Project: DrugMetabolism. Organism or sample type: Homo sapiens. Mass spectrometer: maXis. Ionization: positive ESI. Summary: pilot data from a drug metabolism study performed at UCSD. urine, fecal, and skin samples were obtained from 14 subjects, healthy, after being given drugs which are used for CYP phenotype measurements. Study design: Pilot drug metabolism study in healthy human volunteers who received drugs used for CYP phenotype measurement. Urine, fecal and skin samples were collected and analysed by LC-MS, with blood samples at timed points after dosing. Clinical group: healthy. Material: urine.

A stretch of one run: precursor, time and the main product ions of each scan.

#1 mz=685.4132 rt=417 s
80.946   6; 230.923   5; 263.236   5; 291.158   5; 293.167   7; 305.928   5; 337.112   7; 382.797   6; 401.125   5; 402.139   5; 408.387   8; 408.778   5; 430.773   6; 457.200   5; 463.871   5; 513.258   22; 514.266   11; 524.638   5; 564.712   5; 569.329   18; 570.336   9; 598.683   5; 601.526   6; 603.979   5; 621.032   5; 623.378   6; 625.387   100; 626.384   39; 647.369   8; 648.002   5; 648.355   9; 663.010   5; 664.448   8; 665.452   5; 666.281   6; 668.673   5

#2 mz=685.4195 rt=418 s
146.948   8; 173.077   5; 188.020   6; 223.027   5; 282.182   6; 324.027   7; 333.169   5; 337.105   9; 345.070   9; 381.150   6; 401.134   10; 401.157   10; 402.136   8; 457.188   12; 459.281   7; 497.292   6; 513.253   13; 513.295   7; 515.250   9; 529.125   7; 550.946   6; 569.310   22; 570.326   16; 597.987   6; 622.419   6; 623.140   8; 623.359   10; 625.380   100; 626.380   46; 627.375   7; 629.400   9; 636.912   8; 645.964   6; 647.378   7; 649.388   6; 655.427   9

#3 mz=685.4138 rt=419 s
158.977   9; 190.894   11; 202.104   7; 234.865   7; 265.122   7; 291.104   6; 313.080   5; 339.165   6; 356.066   7; 357.151   7; 417.965   11; 422.789   8; 426.921   6; 432.893   9; 449.125   6; 457.182   11; 467.845   7; 470.022   5; 498.980   5; 513.253   18; 514.263   16; 519.078   7; 524.346   8; 526.908   9; 569.317   81; 570.329   13; 571.342   6; 618.925   6; 625.387   100; 626.374   31; 627.386   8; 628.385   7; 643.192   6; 664.005   8; 669.511   6; 685.421   23

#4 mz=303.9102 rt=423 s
139.079   9; 140.027   10; 153.934   10; 174.955   12; 191.893   8; 193.876   8; 209.871   9; 218.906   10; 219.888   10; 227.894   14; 229.868   7; 230.861   8; 234.894   25; 236.916   12; 237.895   24; 238.901   9; 244.888   15; 245.883   9; 246.887   14; 250.886   13; 252.906   20; 254.906   27; 258.028   9; 261.113   8; 262.888   33; 264.885   17; 268.902   11; 268.979   11; 270.915   15; 278.899   7; 279.908   8; 280.897   100; 281.896   13; 282.896   35; 291.899   10; 298.912   50

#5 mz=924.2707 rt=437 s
223.065   25; 225.060   8; 239.097   8; 267.005   6; 281.047   14; 283.031   12; 285.011   20; 297.082   13; 299.062   15; 300.053   8; 341.020   18; 342.021   10; 355.024   9; 355.070   100; 356.073   30; 357.067   9; 358.072   9; 359.025   18; 360.029   10; 371.043   9; 371.104   97; 372.103   48; 373.096   16; 374.095   9; 429.096   49; 430.085   25; 431.104   11; 445.120   47; 446.104   11; 446.131   18; 447.114   12; 463.130   9; 504.109   8; 519.150   7; 520.138   7; 890.228   7

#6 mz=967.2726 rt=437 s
93.066   8; 209.079   12; 221.084   26; 223.066   9; 239.092   24; 281.047   18; 285.006   31; 299.059   24; 300.060   14; 341.018   11; 355.071   100; 356.063   23; 357.067   24; 359.029   26; 360.036   10; 361.028   9; 371.097   57; 372.106   17; 373.098   16; 400.979   13; 415.046   11; 429.090   63; 430.083   35; 431.089   19; 432.082   10; 445.115   39; 446.120   18; 447.109   18; 503.111   17; 519.130   9; 521.135   10; 586.714   8; 651.148   12; 891.234   13; 892.233   9; 950.292   12

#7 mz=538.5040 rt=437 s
176.121   9; 197.885   9; 252.267   7; 264.268   100; 265.280   15; 267.800   7; 276.807   7; 280.286   6; 282.271   23; 283.177   7; 283.808   7; 289.788   8; 298.909   8; 299.304   20; 301.817   8; 318.787   18; 336.804   26; 337.813   9; 363.786   25; 379.790   6; 381.796   11; 397.799   18; 408.784   14; 413.914   7; 421.223   9; 426.797   18; 455.793   7; 471.798   35; 489.812   69; 490.805   11; 491.800   7; 507.814   17; 520.515   47; 521.525   18; 522.535   6; 535.363   7

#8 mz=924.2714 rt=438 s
149.039   5; 223.061   18; 225.038   9; 268.980   7; 281.052   17; 286.012   9; 297.078   11; 299.061   20; 300.058   15; 341.018   8; 355.071   98; 356.071   51; 357.069   13; 357.106   7; 359.027   26; 360.028   9; 361.031   6; 371.100   100; 372.100   30; 373.099   30; 389.113   6; 415.035   5; 429.087   30; 430.092   20; 431.091   9; 445.118   40; 446.117   26; 447.120   15; 503.101   10; 520.135   10; 577.134   8; 889.219   6; 890.239   6; 891.201   6; 922.012   5; 924.259   14

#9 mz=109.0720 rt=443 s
92.892   5; 97.007   8; 99.513   10; 109.072   100

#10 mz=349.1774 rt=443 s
113.022   8; 195.868   5; 217.100   5; 234.878   7; 246.871   5; 247.094   6; 256.904   6; 262.887   5; 280.897   6; 282.897   7; 307.109   10; 307.823   5; 322.214   6; 349.181   100

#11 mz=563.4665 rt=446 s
154.056   4; 162.045   4; 168.983   4; 185.993   6; 190.905   5; 191.104   7; 209.117   40; 210.110   5; 219.108   6; 237.109   37; 238.090   5; 265.180   6; 281.294   29; 282.281   97; 283.277   11; 290.176   4; 293.168   14; 294.168   5; 299.304   21; 300.313   6; 309.327   36; 310.309   100; 311.313   22; 327.339   26; 327.383   4; 330.838   4; 371.041   5; 373.107   4; 491.813   4; 507.403   6; 508.362   5; 508.410   5; 520.045   4; 543.320   5; 561.461   4; 563.468   15

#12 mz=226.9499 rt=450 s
84.924   12; 90.970   100; 92.967   6; 116.969   7; 140.957   5; 143.951   8; 145.950   7; 148.078   6; 157.970   4; 158.959   57; 163.959   5; 171.073   6; 172.076   7; 182.966   4; 185.961   6; 185.986   4; 187.092   5; 204.964   8; 211.121   4; 215.033   5

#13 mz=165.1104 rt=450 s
83.051   6; 102.966   3; 107.052   3; 124.084   19; 125.078   5; 135.961   3; 136.084   4; 140.969   4; 148.083   16; 149.056   3; 165.110   100
